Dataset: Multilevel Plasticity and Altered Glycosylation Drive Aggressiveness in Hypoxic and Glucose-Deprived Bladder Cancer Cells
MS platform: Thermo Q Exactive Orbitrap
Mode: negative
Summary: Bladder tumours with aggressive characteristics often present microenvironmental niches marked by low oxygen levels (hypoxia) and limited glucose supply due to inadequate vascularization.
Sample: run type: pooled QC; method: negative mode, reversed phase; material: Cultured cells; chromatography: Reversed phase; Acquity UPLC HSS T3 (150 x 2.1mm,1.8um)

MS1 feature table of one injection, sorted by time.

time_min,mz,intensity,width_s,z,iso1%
13.87,182.9851,1.1e5,138,-,-
13.87,156.9913,8.6e4,39,-,-
13.87,223.0287,7.1e4,223,-,-
13.87,313.0795,6.4e4,123,-,-
13.87,159.1022,4.3e4,12,-,-
13.87,129.0913,3.8e4,11,-,-
13.89,125.9361,4.6e4,12,-,-
13.89,851.5607,4.5e4,23,-,-
13.89,209.9691,4.1e4,19,-,-
13.91,810.5693,3.5e4,8,-,-
13.93,146.0204,1.4e5,27,-,-
13.93,145.0008,1.3e5,39,-,-
13.93,112.9911,8.8e4,41,-,-
13.93,134.9022,8.8e4,41,-,-
13.93,146.9750,7.1e4,31,-,-
13.93,141.9323,6.8e4,41,-,-
13.93,135.0440,6.7e4,5,-,-
13.93,135.9528,6.4e4,27,-,-
13.93,183.0005,6.2e4,21,-,-
13.93,118.0107,4.7e4,13,-,-
13.93,406.9505,4.1e4,12,-,-
13.93,166.0506,3.7e4,9,-,-
13.95,194.8559,4.7e4,11,-,-
13.98,282.0628,1.7e5,149,-,-
13.98,248.9684,9.2e4,12,-,-
13.98,208.9843,5.2e4,32,-,-
13.98,196.8531,4.9e4,12,-,-
13.98,276.9947,4.2e4,9,-,-
14.02,146.0000,1.7e5,31,-,-
14.02,116.9337,1.6e5,17,-,-
14.02,217.0984,7.9e4,169,-,-
14.02,172.1421,5.1e4,12,-,-
14.02,179.8834,4.6e4,17,-,-
14.02,185.1545,4.2e4,32,-,-
14.04,834.5692,5.7e4,69,-,-
14.06,156.9913,7.8e4,44,-,-
14.06,131.0230,5.6e4,108,-,-
14.06,366.9857,5.4e4,9,-,-
14.06,151.0142,4.9e4,36,-,-
14.06,280.9464,4.5e4,21,-,-
14.09,145.0500,7.4e4,136,-,-
14.09,169.0866,5.9e4,44,-,-
14.09,131.0706,4.9e4,33,-,-
14.09,360.9712,4.9e4,37,-,-
14.09,159.1022,4.8e4,47,-,-
14.11,110.0068,5.2e4,15,-,-
14.13,621.4395,8.6e4,9,-,-
14.13,356.9766,5.5e4,25,-,-
14.15,136.8981,6.1e4,19,-,-
14.18,135.0444,8.0e4,31,-,-
14.18,112.9883,5.3e4,20,-,-
14.20,826.5641,1.8e5,80,1,55
14.20,116.9334,1.7e5,13,-,-
14.20,248.0806,1.2e5,24,-,-
14.20,461.2669,7.3e4,56,-,-
14.20,138.9432,6.5e4,84,-,-
14.20,134.0352,5.5e4,59,-,-
14.20,111.9365,5.5e4,55,-,-
14.20,603.3263,5.0e4,21,-,-
14.20,194.8899,4.7e4,17,-,-
14.20,159.9146,4.6e4,32,-,-
14.20,143.8915,4.4e4,8,-,-
14.20,163.0256,4.2e4,5,-,-
14.22,748.5715,5.2e4,41,-,-
14.22,136.9415,5.0e4,29,-,-
14.22,180.0160,5.0e4,21,-,-
14.22,344.9580,4.6e4,35,-,-
14.22,810.5680,4.6e4,11,-,-
14.22,160.0148,4.6e4,17,-,-
14.22,200.0326,4.4e4,16,-,-
14.24,872.5391,4.4e4,8,-,-
14.26,556.4967,5.3e4,8,-,-
14.29,573.4869,2.6e5,15,1,36
14.29,118.0228,9.0e4,23,-,-
14.29,141.9370,7.4e4,111,-,-
14.29,546.4676,6.2e4,11,-,-
14.29,188.0324,5.6e4,114,-,-
14.29,182.9799,4.7e4,27,-,-
14.31,146.0207,1.6e5,15,-,-
14.31,819.5210,1.5e5,75,-,-
14.31,95.9751,1.4e5,140,-,-
14.31,145.0020,1.2e5,21,-,-
14.31,112.9919,9.4e4,15,-,-
14.31,146.0039,8.9e4,61,-,-
14.31,146.9761,7.6e4,15,-,-
14.31,141.9332,7.0e4,13,-,-
14.31,125.9366,4.9e4,15,-,-
14.31,124.0337,4.8e4,28,-,-
14.31,168.9889,4.7e4,9,-,-
14.31,889.5774,4.5e4,11,-,-
14.33,144.9852,7.4e4,68,-,-
14.33,151.0507,4.4e4,28,-,-
14.35,128.9961,2.3e5,220,-,-
14.35,871.5367,1.0e5,80,-,-
14.38,144.9814,1.5e5,45,-,-
14.38,134.8853,1.3e5,47,-,-
14.38,112.9781,1.2e5,47,-,-
14.38,118.0078,1.0e5,44,-,-
14.38,135.9358,1.0e5,31,-,-
14.38,146.9555,1.0e5,56,-,-
14.38,248.9684,9.5e4,49,-,-
14.38,182.9748,9.2e4,45,-,-
14.38,141.9138,8.9e4,45,-,-
14.38,115.9130,7.6e4,43,-,-
14.38,346.8729,6.5e4,141,-,-
14.38,248.9524,6.4e4,41,-,-
14.38,125.9202,6.1e4,43,-,-
14.38,144.9972,5.8e4,71,-,-
14.38,738.5116,5.7e4,13,-,-
14.38,461.7628,5.5e4,28,-,-
14.38,182.9968,4.6e4,21,-,-
14.38,112.9887,4.5e4,11,-,-
14.38,143.9115,4.3e4,9,-,-
14.40,112.9875,6.6e4,19,-,-
14.40,145.0863,6.0e4,119,-,-
14.40,153.8679,5.4e4,9,-,-
14.40,143.8916,5.3e4,9,-,-
14.40,99.0078,4.5e4,27,-,-
14.40,147.9622,4.2e4,9,-,-
14.42,173.8287,6.3e4,120,-,-
14.42,158.9004,5.3e4,29,-,-
14.42,836.5836,5.2e4,60,-,-
14.42,116.0246,5.1e4,56,-,-
14.44,311.2966,1.9e5,11,-,-
14.44,146.0212,1.6e5,9,-,-
14.44,183.0040,9.4e4,33,-,-
14.44,135.9539,7.3e4,11,-,-
14.46,112.9918,1.0e5,11,-,-
14.46,134.9032,1.0e5,11,-,-
14.46,141.9335,7.5e4,9,-,-
14.46,115.9275,6.8e4,20,-,-
14.46,127.0004,5.5e4,123,-,-
14.46,185.1181,4.9e4,69,-,-
14.46,157.0234,4.6e4,11,-,-
14.49,144.9993,9.0e4,13,-,-
14.49,353.3437,5.3e4,11,-,-
14.51,116.9334,1.9e5,17,-,-
14.51,267.8139,6.3e4,105,-,-
14.51,141.0202,6.0e4,133,-,-
14.53,154.9420,5.6e4,97,-,-
14.55,337.3124,3.3e5,11,1,23
14.55,872.5392,4.0e4,17,-,-
14.58,747.5209,2.4e5,183,-,-
14.58,748.5283,1.9e5,199,-,-
14.58,869.5625,1.5e5,79,-,-
14.58,843.5510,1.4e5,88,1,67
14.58,460.7653,1.2e5,55,-,-
14.58,860.5396,1.1e5,88,-,-
14.58,820.5250,7.6e4,76,-,-
14.58,765.5303,6.0e4,20,-,-
14.58,152.0095,5.6e4,68,-,-
14.58,200.0326,4.1e4,12,-,-
14.60,169.0867,5.7e4,73,-,-
14.60,129.0913,4.3e4,31,-,-
14.62,871.5755,6.7e4,77,-,-
14.62,845.5694,6.0e4,59,-,-
14.62,829.5824,5.4e4,27,-,-
14.62,294.1836,5.1e4,15,-,-
14.62,188.0213,5.1e4,25,-,-
14.62,180.9890,3.4e4,9,-,-
14.64,766.5447,4.5e4,40,-,-
14.67,849.5987,8.5e4,145,-,-
14.67,229.9978,5.3e4,49,-,-
14.69,151.0143,4.8e4,20,-,-
14.71,156.9910,6.8e4,45,-,-
14.71,103.0027,6.2e4,112,-,-
14.73,852.5799,1.4e5,71,1,68
14.73,911.5683,6.5e4,100,-,-
14.73,144.9002,6.4e4,47,-,-
14.73,729.5455,5.3e4,44,-,-
14.73,461.7630,4.6e4,13,-,-
14.73,348.8706,4.2e4,16,-,-
14.73,147.9623,4.2e4,11,-,-
14.75,699.5002,1.9e5,135,-,-
14.75,701.5152,1.6e5,209,1,51
14.75,673.4837,1.4e5,133,-,-
14.75,806.5855,1.3e5,132,1,42
14.75,828.5793,9.5e4,125,-,-
14.75,836.5408,8.7e4,75,-,-
14.75,107.9194,5.9e4,148,-,-
14.75,220.9627,5.3e4,28,-,-
14.75,136.9907,5.0e4,48,-,-
14.75,134.0352,4.7e4,36,-,-
14.75,175.0254,4.5e4,31,-,-
14.75,163.0257,4.4e4,24,-,-
14.78,171.8739,1.7e5,236,-,-
14.78,162.8656,8.6e4,59,-,-
14.78,745.5072,8.4e4,112,-,-
14.78,212.0930,6.1e4,108,-,-
14.78,725.5136,5.3e4,21,-,-
14.78,206.9887,4.2e4,28,-,-
14.78,288.8112,4.2e4,11,-,-
14.78,294.9831,4.1e4,33,-,-
14.80,870.5654,9.2e4,75,-,-
14.80,473.7730,6.5e4,52,-,-
14.80,136.9415,5.4e4,40,-,-
14.80,202.0090,5.3e4,37,-,-
14.80,762.5691,4.6e4,8,-,-
14.84,253.2180,1.0e5,207,-,-
14.87,81.9520,7.2e4,41,-,-
